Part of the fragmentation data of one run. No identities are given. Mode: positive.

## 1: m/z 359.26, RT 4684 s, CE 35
dominant (over 70%): 341.20
minor (10 to 30%): 251.23
trace (up to 10%): 342.30; 265.30; 285.18; 328.31; 269.14; 314.29; 122.94; 323.29; 197.03; 247.15; 241.00

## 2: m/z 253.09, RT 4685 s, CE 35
dominant (over 70%): 236.02
major (30 to 70%): 206.03
minor (10 to 30%): 218.05; 151.93; 175.87; 151.00
trace (up to 10%): 208.10; 172.07; 188.04; 239.21; 210.10; 226.07; 161.96; 194.08

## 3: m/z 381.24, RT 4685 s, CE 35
dominant (over 70%): 363.23
trace (up to 10%): 284.85; 335.26; 308.45; 321.29; 364.18; 346.21; 293.12; 291.13; 348.95

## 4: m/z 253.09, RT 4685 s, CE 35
dominant (over 70%): 235.97
major (30 to 70%): 206.00
minor (10 to 30%): 218.07; 150.81; 152.00
trace (up to 10%): 176.07; 208.06; 226.16; 171.97; 162.11; 188.08; 199.96; 210.12; 164.15

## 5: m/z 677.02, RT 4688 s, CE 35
dominant (over 70%): 659.22; 645.44
major (30 to 70%): 658.03; 653.61; 495.23; 535.01; 345.40; 496.31; 614.96; 487.01; 647.68
minor (10 to 30%): 414.23; 276.93; 561.45

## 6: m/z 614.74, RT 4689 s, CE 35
dominant (over 70%): 568.44; 378.59; 523.29; 224.17; 526.91; 587.23
major (30 to 70%): 479.20; 426.20; 597.09; 417.06; 541.22; 542.27; 335.38; 407.08

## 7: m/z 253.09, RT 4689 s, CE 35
dominant (over 70%): 235.99
major (30 to 70%): 205.97
minor (10 to 30%): 217.98; 151.93; 150.97; 176.07; 188.02
trace (up to 10%): 171.93; 225.94; 207.92; 210.00; 161.98; 122.02; 163.96

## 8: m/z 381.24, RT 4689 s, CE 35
dominant (over 70%): 363.24
minor (10 to 30%): 364.30
trace (up to 10%): 284.86; 290.70; 335.16; 307.03; 308.03; 194.94; 218.95; 339.49; 372.32

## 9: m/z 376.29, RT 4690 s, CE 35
dominant (over 70%): 341.32; 359.12
major (30 to 70%): 358.15; 340.72; 327.23; 330.07
minor (10 to 30%): 270.21; 319.22; 312.07; 334.07; 165.08; 290.33; 256.40; 205.24

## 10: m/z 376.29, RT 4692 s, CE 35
dominant (over 70%): 341.28; 358.20
major (30 to 70%): 359.32; 327.22
minor (10 to 30%): 334.87; 268.18; 348.12; 302.20; 333.03; 227.14; 346.08; 192.94
trace (up to 10%): 331.14; 179.41

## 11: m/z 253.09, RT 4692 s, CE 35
dominant (over 70%): 235.97
major (30 to 70%): 205.97
minor (10 to 30%): 218.03; 150.95; 151.99; 176.06
trace (up to 10%): 171.98; 210.10; 161.96; 188.03; 208.09; 225.99; 146.02; 224.12

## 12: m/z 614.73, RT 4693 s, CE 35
dominant (over 70%): 582.45
major (30 to 70%): 596.06; 597.43; 578.52; 579.47
minor (10 to 30%): 577.60; 270.11; 522.12; 591.11; 462.82; 469.10; 570.91; 443.07; 524.94

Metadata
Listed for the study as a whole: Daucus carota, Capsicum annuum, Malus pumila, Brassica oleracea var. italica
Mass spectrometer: LTQ-FT (Thermo Fisher Scientific)
This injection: tissue: peeled bulb; organism: Allium cepa; isolate: KDRI2022_SE62_KP012
Data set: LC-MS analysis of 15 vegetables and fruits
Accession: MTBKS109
